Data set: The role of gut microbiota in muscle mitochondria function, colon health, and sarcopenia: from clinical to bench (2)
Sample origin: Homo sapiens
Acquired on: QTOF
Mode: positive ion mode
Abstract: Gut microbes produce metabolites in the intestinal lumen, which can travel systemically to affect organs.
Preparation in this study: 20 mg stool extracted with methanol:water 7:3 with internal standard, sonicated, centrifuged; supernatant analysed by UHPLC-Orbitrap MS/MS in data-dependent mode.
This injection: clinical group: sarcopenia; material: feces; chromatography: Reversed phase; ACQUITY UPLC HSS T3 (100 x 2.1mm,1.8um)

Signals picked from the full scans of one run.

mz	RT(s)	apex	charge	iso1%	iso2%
672.408	258	2.4e3	2	71	-
674.886	259	2.5e3	2	57	-
475.156	259	1.7e3	-	-	-
694.421	261	2.5e3	2	68	-
696.898	261	2.3e3	2	63	-
185.115	262	8.3e4	1	5	-
163.133	262	1.4e4	1	9	-
261.101	262	4.2e3	1	9	-
107.070	262	5.1e3	-	-	-
468.249	262	4.9e3	1	24	-
89.060	263	4.5e3	-	-	-
401.157	263	3.2e3	1	19	-
716.434	263	2.5e3	2	77	-
718.911	263	2.2e3	2	59	-
337.175	263	2.1e3	-	-	-
359.157	263	1.8e3	1	21	-
262.238	265	5.9e3	1	17	-
281.005	265	7.6e3	1	11	9
740.924	266	2.2e3	2	63	-
738.447	266	2.1e3	2	78	-
760.459	268	1.7e3	2	88	-
237.154	269	1.1e5	1	9	1
178.117	269	2.9e4	1	8	-
259.135	269	1.5e4	1	10	-
473.299	269	1.5e4	1	23	-
177.110	269	1.4e4	-	-	-
236.147	270	3.7e3	-	-	-
176.102	270	2.0e3	-	-	-
210.112	271	2.0e3	-	-	-
607.311	273	3.5e3	1	36	-
418.212	274	2.3e3	1	25	-
351.191	274	2.1e3	1	20	-
639.301	275	3.3e3	1	31	-
319.165	276	2.6e4	1	12	3
341.147	276	1.0e4	1	14	-
659.303	276	6.8e3	1	24	11
637.322	276	3.6e3	1	32	-
181.024	276	3.4e3	1	10	-
216.033	276	1.9e3	-	-	-
229.141	277	8.1e3	1	10	-
207.159	277	6.7e3	1	8	-
303.170	277	1.9e3	1	24	-
312.217	279	4.0e3	1	20	-
591.319	283	9.4e5	1	34	5
613.298	283	9.6e3	1	27	7
629.266	283	2.3e3	1	33	-
319.165	284	4.8e3	1	20	-
341.147	284	2.2e3	1	18	-
621.328	289	3.5e4	1	27	4
333.181	296	1.7e4	1	14	2
387.189	296	5.5e3	1	19	-
210.112	296	1.9e3	-	-	-
607.311	297	2.6e3	1	34	-
336.216	299	2.6e3	1	17	-
621.328	302	2.6e4	1	27	-
396.271	303	1.8e3	1	25	-
302.233	304	2.4e3	1	25	-
307.096	309	6.5e4	1	6	2
243.134	309	1.3e4	1	7	-
329.077	309	3.9e3	1	9	-
306.091	309	1.7e3	-	-	-
336.216	311	4.0e3	1	18	-
256.964	313	1.7e3	-	-	-
407.279	314	3.0e3	1	24	-
429.261	315	3.4e3	1	24	-
373.274	316	9.5e3	1	20	-
839.562	316	6.4e3	1	43	10
431.276	316	3.9e3	1	24	-
355.263	316	2.0e3	1	25	-
447.250	317	3.4e3	1	27	-
411.271	319	3.1e3	1	22	-
246.243	320	1.8e4	1	13	-
338.232	320	5.7e3	1	16	-
290.269	325	4.0e3	1	15	-
295.152	326	2.3e3	1	16	-
312.217	327	3.4e3	1	14	-
195.138	328	2.9e3	1	14	-
407.279	330	2.1e4	1	17	3
835.532	330	2.0e4	1	40	9
429.261	330	7.0e3	1	22	-
389.268	330	2.7e3	1	25	-
830.575	330	2.3e3	1	49	-
274.144	331	8.8e3	1	12	-
256.964	337	1.7e3	-	-	-
128.027	338	3.9e3	-	-	-
427.266	340	1.9e3	1	26	-
716.320	340	1.1e4	1	31	27
271.060	342	2.0e3	-	-	-
398.341	342	2.1e3	1	36	-
379.296	343	1.6e4	1	18	2
431.277	345	2.6e3	1	23	-
817.583	345	1.4e5	1	43	7
799.571	345	2.0e4	1	40	8
391.284	345	2.2e3	1	27	-
426.321	345	1.8e3	1	26	-
839.565	346	1.4e5	1	45	7
373.274	346	1.2e4	1	19	3
355.263	346	9.6e3	1	20	-
855.535	346	8.3e3	1	39	-
447.251	346	6.7e3	1	23	8
516.272	346	3.2e3	1	26	-
837.547	348	2.1e3	1	44	-
429.261	348	2.1e3	1	33	-
226.180	348	4.1e3	1	14	-
424.305	348	3.3e3	1	22	-
266.173	348	2.4e3	-	-	-
244.190	348	2.2e3	-	-	-
407.279	349	2.2e3	1	29	-
98.975	350	9.9e3	-	-	-
504.209	352	2.4e3	1	30	-
482.228	353	5.0e3	1	25	-
348.274	353	2.2e3	-	-	-
353.230	353	5.2e3	1	21	-
331.165	355	2.6e3	1	29	-
607.311	356	3.4e3	1	27	-
185.115	363	3.2e3	-	-	-
274.144	364	2.1e3	-	-	-
483.252	366	2.1e3	1	32	-
453.282	366	5.5e3	1	20	4
301.154	367	3.0e3	-	-	-
542.289	368	2.5e3	1	24	-
333.181	369	8.9e3	1	15	-
839.562	371	2.1e3	1	51	-
87.044	373	5.5e4	1	3	-
243.099	373	1.9e3	-	-	-
227.126	374	1.2e5	1	7	1
205.143	374	1.4e4	1	9	-
303.111	374	1.7e3	-	-	-
813.551	379	5.7e4	1	40	7
830.576	379	1.7e4	1	39	7
424.306	379	8.7e3	1	21	-
353.247	379	3.2e3	1	26	-
851.503	379	2.0e3	1	47	18
371.257	379	1.7e3	1	36	-
274.275	379	7.9e4	1	11	1
835.532	379	3.0e4	1	41	7
389.269	379	3.4e3	1	23	-
407.279	381	6.5e3	1	23	-
429.261	381	2.4e3	1	24	-
318.301	383	6.3e4	1	13	1
440.336	384	2.4e3	1	28	-
362.326	387	6.5e3	1	16	-
591.317	387	2.6e4	1	23	4
589.302	388	2.9e4	1	25	-
418.212	390	4.6e3	1	26	-
485.267	391	5.9e3	1	22	5
386.290	391	2.4e3	1	26	-
451.267	396	1.9e3	1	18	-
228.196	398	1.1e4	1	12	-
250.177	398	5.4e3	1	12	-
140.002	405	1.8e3	-	-	-
356.279	407	1.8e3	-	-	-
390.264	409	1.4e4	1	19	3
344.280	409	2.8e3	1	20	-
185.115	410	2.5e3	1	11	-
292.235	411	2.8e4	1	13	-
424.305	412	2.2e3	1	28	-
427.324	413	3.0e3	1	17	-
817.583	414	2.7e5	1	47	9
839.565	414	1.4e5	1	46	7
855.536	414	2.5e4	1	36	10
834.608	414	1.9e4	1	42	7
373.274	414	9.6e3	1	21	4
447.250	414	2.0e3	1	30	-
355.263	414	6.4e3	1	26	-
799.570	414	2.5e3	1	41	14
897.520	415	1.7e3	1	53	-
426.321	415	1.8e4	-	-	-
924.539	415	1.7e3	1	45	-
98.975	420	8.1e3	-	-	-
185.115	420	2.4e3	-	-	-
227.126	421	5.8e3	-	-	-
87.044	421	3.5e3	-	-	-
279.232	423	2.9e3	1	17	-
297.242	423	2.4e3	1	23	-
337.235	424	4.2e3	1	20	-
315.253	424	1.7e3	-	-	-
357.279	425	2.1e4	-	-	-
807.573	425	1.2e4	1	40	8
415.282	425	9.3e3	1	18	-
431.256	425	5.0e3	1	17	-
475.339	425	4.0e3	1	26	-
431.273	425	3.2e3	1	20	-
384.220	425	1.7e3	1	22	-
393.261	426	1.8e3	1	28	-
621.327	426	1.8e3	1	34	-
358.295	427	2.4e4	1	14	2
591.318	430	1.1e5	1	27	12
615.313	430	3.8e3	1	32	-
302.306	434	6.7e4	1	11	1
288.290	435	6.2e3	1	17	-
391.284	435	2.6e3	-	-	-
413.266	435	2.4e3	1	19	-
393.261	435	2.3e3	1	22	-
621.327	435	2.2e3	1	30	-
392.280	435	1.4e4	1	18	-
370.295	435	1.9e3	1	28	-
346.332	437	1.2e4	1	15	-
87.044	439	2.9e3	-	-	-
369.347	439	2.2e3	1	24	-
